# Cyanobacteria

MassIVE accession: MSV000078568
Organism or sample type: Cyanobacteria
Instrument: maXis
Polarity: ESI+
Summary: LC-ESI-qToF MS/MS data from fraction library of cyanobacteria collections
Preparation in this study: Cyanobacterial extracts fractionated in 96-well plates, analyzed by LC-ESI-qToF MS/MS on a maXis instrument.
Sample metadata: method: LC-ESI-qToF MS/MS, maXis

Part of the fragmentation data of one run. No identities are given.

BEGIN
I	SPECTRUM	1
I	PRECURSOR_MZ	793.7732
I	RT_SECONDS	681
791.4934  373
790.6530  223
728.5026  243
728.4407  233
724.5073  352
696.7114  248
652.0961  217
614.4783  280
611.0159  217
592.4556  238
581.4174  248
561.4142  259
540.3450  300
538.3092  388
537.2968  999
498.3034  528
497.2988  968
460.2173  228
456.8302  228
430.9069  321
399.1987  212
387.2407  228
350.2646  233
319.2236  223
314.2717  290
293.1686  243
257.1608  217
257.0938  212
226.9470  533
219.0807  248
216.9304  316
193.1984  280
184.8909  264
151.1463  228
117.0626  212
109.0273  259
END

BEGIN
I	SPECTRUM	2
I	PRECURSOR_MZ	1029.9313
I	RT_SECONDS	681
1023.5905  528
1022.3495  505
961.6342  551
957.9420  505
949.6528  505
900.6265  517
899.5984  574
898.5945  758
897.5893  999
860.5225  505
795.5643  459
752.4702  528
685.4749  574
631.3415  471
629.3500  758
603.0599  517
601.5463  609
593.8172  505
497.2986  528
476.1931  459
456.8472  666
446.3238  769
431.9152  609
430.9152  585
362.9559  471
362.9131  528
353.1376  689
352.8386  459
336.9110  517
333.2036  448
295.9893  562
217.7840  482
207.1128  471
189.0724  562
158.9586  494
133.1002  551
END

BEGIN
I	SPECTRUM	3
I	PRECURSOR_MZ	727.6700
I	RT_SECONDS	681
725.3620  395
724.5077  335
686.4374  589
685.4329  999
657.8908  335
595.8552  306
528.3139  335
525.2908  343
524.8215  388
430.8532  313
425.2631  335
367.2709  388
362.1907  306
351.3191  343
346.2397  343
337.1155  470
329.2422  321
325.3045  380
321.0731  358
320.8664  358
315.1717  358
309.1816  321
309.1536  388
300.9182  537
300.8894  335
293.1959  425
278.0855  306
272.1520  335
258.1253  298
232.1281  425
226.9467  686
213.1172  335
194.1370  335
170.0848  440
158.9596  507
127.0756  298
END

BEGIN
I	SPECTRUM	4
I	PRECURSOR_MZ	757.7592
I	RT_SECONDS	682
755.6154  358
755.4520  999
754.7413  300
753.5138  231
718.4683  237
704.3894  231
703.4603  231
692.5880  323
669.4593  289
665.8965  318
621.4967  254
610.8930  289
576.8961  387
557.3579  254
532.3499  237
522.6948  306
497.3456  277
489.1621  329
487.4825  248
474.3020  277
461.2336  323
387.2485  254
362.9142  231
336.3160  225
332.8405  231
321.2372  231
314.1800  277
311.1825  295
307.1628  277
284.9086  265
226.9485  231
214.9627  225
153.0479  254
134.9983  283
121.0811  265
107.9662  225
END

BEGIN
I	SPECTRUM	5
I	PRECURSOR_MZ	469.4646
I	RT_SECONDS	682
467.5371  315
467.2318  359
466.8221  465
466.5400  999
466.1861  359
427.2263  315
413.1481  359
409.2306  350
408.9650  324
389.2201  438
347.1768  324
329.1721  745
318.1277  359
303.0998  359
283.1748  368
275.1039  377
273.1045  482
265.9573  912
251.0806  307
226.9587  447
210.0724  315
129.9908  350
END

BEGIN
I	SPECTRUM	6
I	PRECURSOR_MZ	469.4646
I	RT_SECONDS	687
467.5383  747
467.3744  394
467.3141  484
467.2366  424
466.5305  333
427.2761  414
423.2611  353
415.7217  515
403.1972  373
403.1612  373
401.9317  373
371.1602  404
303.0975  404
274.0995  686
273.0398  424
266.9707  454
265.9588  999
265.1385  404
252.8913  384
247.1281  484
226.9518  494
198.9996  414
198.9576  454
129.9870  555
END

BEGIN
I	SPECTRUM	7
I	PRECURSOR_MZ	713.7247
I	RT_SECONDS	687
711.4356  999
711.0132  169
684.3020  169
679.5895  182
651.4633  182
650.5292  195
629.3754  216
628.9113  161
601.8312  190
586.3423  199
578.5204  165
512.9498  161
499.8040  190
447.3220  173
440.2094  279
436.2194  182
403.1932  178
362.3055  258
357.2447  165
333.1429  161
331.1739  169
330.9458  203
297.2449  199
284.8054  195
284.2148  169
283.2563  173
269.9745  224
243.8456  182
243.0974  178
226.9540  300
221.0856  258
211.1416  161
202.0029  195
200.9510  178
200.8677  186
158.9688  246
END

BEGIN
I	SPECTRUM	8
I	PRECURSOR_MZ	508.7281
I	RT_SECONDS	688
506.5503  164
506.1768  125
505.2756  157
494.4548  178
487.9638  182
470.3324  485
469.3306  999
463.2721  132
459.1402  218
441.2957  278
439.2713  143
438.2377  175
437.2263  139
436.2325  125
421.2619  125
395.2155  171
371.1562  136
317.1225  139
315.1662  200
301.9940  139
294.7324  150
287.1510  139
284.2924  164
265.9580  164
262.2534  189
259.1088  125
257.3019  175
256.2930  161
256.2711  125
236.2322  150
228.2310  171
199.0870  150
169.1579  150
112.0526  175
END

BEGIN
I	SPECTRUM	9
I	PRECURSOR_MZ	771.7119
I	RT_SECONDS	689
769.5787  108
769.5352  126
768.4838  103
767.5430  106
701.4041  106
686.4960  113
651.8655  101
640.8990  106
636.4353  217
634.8861  111
605.8951  103
567.8751  103
566.8884  232
499.9026  121
498.9039  386
458.2624  108
430.9125  424
362.9256  272
341.1292  113
331.1744  103
325.2730  111
303.1604  106
294.1383  111
290.2646  103
275.1154  101
265.9624  202
245.0996  121
227.2019  222
226.9535  999
214.9637  113
213.1241  134
195.0036  139
186.0732  106
173.0801  129
127.0314  108
119.0845  151
END

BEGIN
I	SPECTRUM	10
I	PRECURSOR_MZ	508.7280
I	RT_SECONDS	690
506.4325  342
505.3365  361
502.2859  472
473.4515  342
471.2748  370
470.3297  740
469.3864  444
469.3291  592
467.4401  509
465.2145  342
464.5110  361
461.2620  425
452.2136  342
441.2941  999
425.1753  407
421.2256  361
393.1973  481
323.1032  379
299.9992  656
283.1766  407
281.1313  453
274.7990  398
270.3142  925
259.1187  555
257.0985  351
256.2682  351
255.1371  490
253.7153  638
244.1259  351
242.2952  416
237.1293  462
181.0782  407
137.0667  490
128.1079  462
125.0524  407
END

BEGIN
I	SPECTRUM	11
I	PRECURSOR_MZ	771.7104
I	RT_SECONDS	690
770.2065  333
768.8543  251
768.6722  314
768.5326  283
729.2642  283
726.4515  308
709.9543  327
701.3973  283
634.8729  754
631.3401  264
617.5237  327
566.8843  484
565.2804  258
560.4515  339
551.1827  283
536.9818  383
506.8535  251
505.3272  258
503.1603  346
499.9032  333
498.9049  829
445.1292  258
431.9073  251
430.9159  798
362.9302  710
361.2354  283
332.2728  320
292.8825  358
287.1311  264
235.0963  339
227.1993  440
226.9514  999
158.9615  471
155.0714  264
105.9422  308
90.9744  283
END

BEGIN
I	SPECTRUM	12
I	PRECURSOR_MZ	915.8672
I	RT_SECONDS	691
913.5827  396
911.6371  177
869.8065  167
827.2864  147
753.9848  147
751.5502  153
751.3329  207
617.1807  173
603.3499  153
515.3123  143
514.8384  150
509.2647  173
495.5651  193
494.5629  233
483.3433  153
471.2836  226
470.3400  246
469.3306  999
459.0753  153
457.1207  167
385.2827  163
362.9246  253
331.2845  200
306.8987  170
293.2751  157
276.2578  167
257.1009  170
254.9997  183
235.2206  150
226.9509  177
218.0783  147
175.0617  147
159.9701  160
158.9626  210
129.9903  143
125.0965  183
END

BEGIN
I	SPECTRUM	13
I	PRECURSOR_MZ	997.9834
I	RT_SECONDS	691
995.9369  136
994.7083  189
993.7437  123
974.8547  216
915.6046  180
897.6221  163
881.4696  163
802.9238  154
800.3945  154
772.4863  198
725.4629  176
698.9892  216
689.4875  150
687.4570  462
686.4635  502
685.4684  999
621.4786  216
604.2348  211
557.4769  180
468.8033  207
452.5084  158
430.9147  242
406.9451  180
388.8369  167
385.2436  194
367.0508  194
362.9228  224
352.9068  211
335.2205  515
324.4017  194
297.0968  172
294.9372  132
277.2126  202
226.9501  211
191.1771  198
113.0952  202
END

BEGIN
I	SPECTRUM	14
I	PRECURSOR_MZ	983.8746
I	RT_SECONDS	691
928.2927  80
917.6089  283
916.7934  144
916.6068  962
915.6000  999
913.5648  209
896.1623  88
815.5486  112
784.5885  78
781.5096  76
761.8724  76
744.8639  73
713.5776  75
702.8766  86
643.3984  91
543.2363  75
540.3280  75
537.6305  89
523.5973  123
480.5504  76
443.1046  76
436.2732  71
431.9413  97
430.9164  75
404.9087  76
403.1251  71
381.0687  75
362.9266  97
341.1143  86
336.9119  75
311.2957  84
226.9478  112
221.0766  84
216.9163  93
173.0798  97
158.9601  82
END

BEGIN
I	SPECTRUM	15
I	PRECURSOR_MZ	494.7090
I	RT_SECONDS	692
492.7908  172
492.5567  239
492.2978  182
474.3327  131
472.7264  134
457.3070  131
455.3118  274
453.3206  134
453.2782  140
437.2287  182
430.9073  137
414.7113  147
386.2276  140
375.7848  159
362.9187  156
346.2104  131
330.2360  156
327.1159  128
313.2675  144
308.1926  128
295.0832  131
292.1100  144
291.8010  128
270.3157  242
270.2420  182
257.1291  163
245.0613  144
226.9844  131
226.9496  999
195.0170  128
158.9598  169
155.0978  147
141.1585  185
128.1433  163
110.8444  169
90.9949  137
END

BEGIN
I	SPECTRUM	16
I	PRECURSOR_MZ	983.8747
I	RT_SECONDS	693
981.6904  107
942.5302  88
937.5951  126
937.4732  92
934.4601  94
917.6000  163
916.6084  654
915.7384  130
915.5995  999
914.5859  189
913.5809  459
851.8953  92
838.8389  101
817.8751  98
751.5269  107
666.4517  96
564.5115  98
552.5541  88
533.4442  86
522.5861  96
515.3297  86
501.1827  98
472.9125  105
470.3372  103
469.3397  109
430.9238  94
421.1337  86
409.2192  94
403.0204  88
383.2733  105
362.9277  92
280.1134  121
265.9581  92
256.9601  96
226.9469  153
200.1826  103
END

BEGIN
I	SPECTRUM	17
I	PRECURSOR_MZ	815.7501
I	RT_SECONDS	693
813.5549  430
701.1989  484
700.7354  494
683.4315  408
679.8005  462
634.4604  398
627.4238  451
624.8349  398
624.2730  505
613.4041  494
595.8024  440
561.3676  408
539.3331  408
522.6134  473
476.2326  419
469.3238  408
451.0401  408
430.9053  419
406.9483  473
388.8486  473
366.2082  419
362.9108  398
353.1978  451
336.3272  548
318.1673  484
313.1830  484
307.2468  484
295.1994  527
294.9328  430
259.0725  398
254.8785  505
249.1082  462
247.2026  494
226.9484  999
197.9761  462
116.0574  494
END

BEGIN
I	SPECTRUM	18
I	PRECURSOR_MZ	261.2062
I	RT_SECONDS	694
259.2908  307
259.1122  999
248.7884  275
214.0104  291
173.1112  275
160.1085  307
END

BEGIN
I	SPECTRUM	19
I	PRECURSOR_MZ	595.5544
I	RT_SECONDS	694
592.6896  226
592.3154  250
579.2142  256
548.2747  250
547.4318  232
539.1724  250
538.5996  238
536.5237  267
527.3026  232
526.2957  238
525.2891  999
521.2598  267
506.1667  303
492.5046  250
448.6988  226
415.2466  267
362.9277  731
331.1882  226
328.2077  226
324.3730  238
323.8715  262
313.2364  226
296.3325  238
287.1436  285
284.8153  238
282.3136  262
269.3014  303
255.1712  410
242.2511  226
241.1406  244
226.9489  226
226.2540  244
217.1068  244
186.0863  262
184.8913  267
158.9625  297
END

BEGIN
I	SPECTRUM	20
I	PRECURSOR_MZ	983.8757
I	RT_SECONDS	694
981.5939  80
966.6161  78
937.5845  97
925.4941  80
917.6171  109
916.6009  667
916.2817  113
916.0276  82
915.5983  999
914.5931  408
913.5854  605
887.6236  97
797.4363  92
788.3268  96
751.5500  82
739.3276  92
660.3782  90
659.3580  86
657.3488  84
647.9231  82
608.5021  78
552.6346  78
515.3124  78
511.4221  78
445.9888  94
430.9126  80
409.2561  96
401.2257  80
392.2182  92
366.9860  86
323.9754  84
265.9586  102
209.1485  82
181.0857  80
173.0771  94
158.9670  84
END

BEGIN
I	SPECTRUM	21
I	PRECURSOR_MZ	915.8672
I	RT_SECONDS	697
913.5901  999
913.4789  157
911.6157  95
789.4860  87
785.6445  97
711.3050  145
699.3385  85
698.4811  85
660.3803  126
659.3546  254
657.3467  231
650.3431  109
580.3082  97
567.8993  91
522.5932  99
519.1875  95
515.3223  85
514.8986  85
508.5750  171
496.5679  85
495.5717  93
494.5809  142
483.3602  85
469.3177  85
379.1729  83
365.0876  87
343.2310  103
333.9540  116
329.1863  83
291.1503  101
265.9659  83
254.9941  87
226.9508  215
218.9201  85
148.8566  93
127.0449  116
END

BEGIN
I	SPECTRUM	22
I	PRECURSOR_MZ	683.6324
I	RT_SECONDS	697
683.6379  404
681.5328  999
681.3940  730
650.4493  449
617.4001  516
616.3981  426
614.3437  752
613.3453  494
601.2813  505
598.3344  426
592.6575  505
548.4535  415
498.9116  393
494.8181  426
448.9742  415
446.3095  393
437.2225  528
386.2529  629
379.9055  449
375.1544  460
319.1100  494
313.2092  460
311.2896  426
243.1972  460
226.9502  595
226.1530  528
222.0872  584
219.1792  426
209.0312  415
198.1506  516
184.1136  438
158.9655  730
153.1276  426
128.1417  404
121.1059  494
115.1082  505
END

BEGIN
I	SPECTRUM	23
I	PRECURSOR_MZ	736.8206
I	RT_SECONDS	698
734.5895  96
734.5167  96
733.8271  97
733.4877  101
719.5950  123
718.6360  123
718.5891  250
699.4791  132
698.9808  104
620.4853  216
595.4863  141
594.4737  180
565.4621  88
564.4621  231
548.4656  115
547.4448  94
536.4300  180
523.4119  107
522.4128  234
508.4050  198
498.8989  114
494.3792  171
452.3360  109
450.3522  112
430.9257  205
410.2831  136
397.2766  86
396.2691  104
362.9280  107
342.2875  93
341.2871  328
340.2805  999
265.9563  88
243.1681  86
226.9493  158
158.9613  167
END

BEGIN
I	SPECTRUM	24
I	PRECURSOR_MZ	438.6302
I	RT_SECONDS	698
436.2884  505
432.9333  494
404.6917  460
401.3007  404
388.9028  505
379.1981  415
371.1622  999
315.1614  606
303.1383  449
259.0789  427
258.1510  427
239.1699  393
214.2517  404
212.2353  460
158.9597  460
149.0258  415
END

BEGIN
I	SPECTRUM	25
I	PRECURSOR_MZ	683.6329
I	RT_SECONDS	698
681.6252  596
681.4189  746
681.3286  999
680.6047  969
661.4838  596
646.5754  537
635.3276  552
630.5673  716
619.4412  716
615.3323  939
613.3431  835
597.3109  716
565.4478  596
565.4147  537
557.2596  701
532.5530  880
511.4121  835
457.3197  552
385.1999  656
377.2866  611
363.2064  656
359.0286  567
343.2367  835
325.1720  537
281.0732  626
255.1135  537
253.1344  731
243.1185  552
239.1607  671
226.1189  641
214.1565  805
213.1116  999
207.1645  686
126.9098  552
END

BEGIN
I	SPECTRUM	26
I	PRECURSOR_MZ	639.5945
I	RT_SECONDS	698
637.9632  752
637.6718  703
637.5833  395
637.4557  678
636.5870  469
636.3951  506
621.6658  444
617.4167  592
614.8734  543
601.6296  555
598.4374  518
575.5243  691
575.3636  419
574.5107  481
574.3630  469
573.3622  432
570.3409  469
569.3123  938
551.2500  567
523.4460  567
513.2856  506
449.2039  469
432.9168  555
401.9467  999
364.9233  407
311.2213  469
300.2975  493
297.2505  481
288.1521  444
283.2583  506
228.9551  506
215.0854  469
214.1497  567
134.1168  469
131.0857  481
END

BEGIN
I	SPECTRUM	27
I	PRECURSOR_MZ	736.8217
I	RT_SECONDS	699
733.5340  19
719.5902  47
718.5959  78
698.9833  17
698.4807  16
634.4987  28
620.4810  26
597.4632  16
595.4719  45
594.4731  63
566.4626  16
565.4571  35
564.4583  82
550.4429  18
548.4636  36
536.4255  23
523.4173  43
522.5935  16
522.4133  86
509.4027  23
508.3979  62
467.3472  22
464.3734  23
438.3181  33
430.9088  31
411.2876  21
410.2881  34
397.2752  31
396.2678  95
362.9275  17
342.2864  60
341.2837  195
340.2812  999
338.2321  20
226.9502  31
184.0608  17
END

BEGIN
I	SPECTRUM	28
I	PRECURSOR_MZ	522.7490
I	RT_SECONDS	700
520.5760  375
520.3691  382
520.2355  264
519.4516  312
508.5394  264
498.8231  284
484.3516  326
483.3531  298
457.3353  382
456.8504  395
455.3004  388
453.2809  347
452.3156  305
443.3015  271
438.1888  278
407.3444  278
405.8400  264
388.8545  347
381.1560  264
357.0810  368
339.1233  264
338.1274  264
325.2032  278
312.3305  264
279.2274  264
271.3204  319
271.0758  264
270.3112  999
249.1105  305
226.2469  326
213.1487  375
185.8873  278
119.0837  257
END

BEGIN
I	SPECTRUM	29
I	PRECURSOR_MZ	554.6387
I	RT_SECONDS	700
552.6010  129
552.4448  176
552.3595  248
551.8260  217
551.6277  166
551.3528  999
536.4656  302
535.5234  352
534.5193  364
519.5233  386
508.5753  132
505.0860  154
371.3152  135
346.2759  145
327.1508  141
324.3606  280
301.2973  217
300.2871  374
283.2822  141
282.2757  666
279.2881  195
278.2807  396
272.2301  229
271.2822  236
268.3148  132
265.2683  330
264.2649  559
256.2803  129
254.2848  223
237.1795  154
177.1069  123
149.1346  192
137.0959  129
126.0256  145
122.0942  129
109.1019  166
END

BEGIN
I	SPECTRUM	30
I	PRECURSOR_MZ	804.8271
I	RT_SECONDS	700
802.5737  48
759.5873  49
758.5914  193
738.6057  186
737.6047  455
736.6038  851
719.6082  52
718.5877  124
621.4689  49
595.4690  98
594.4622  55
565.4539  50
564.4555  102
550.4311  49
523.4074  62
522.4123  142
495.3857  60
431.9390  47
410.2833  75
399.2751  50
397.2769  60
396.2768  117
362.2626  65
341.2853  128
340.2804  999
338.2262  78
332.1975  53
324.2352  52
323.2507  60
322.2285  49
287.1523  66
286.1739  117
226.9499  72
215.0876  47
170.0429  51
127.0551  47
END
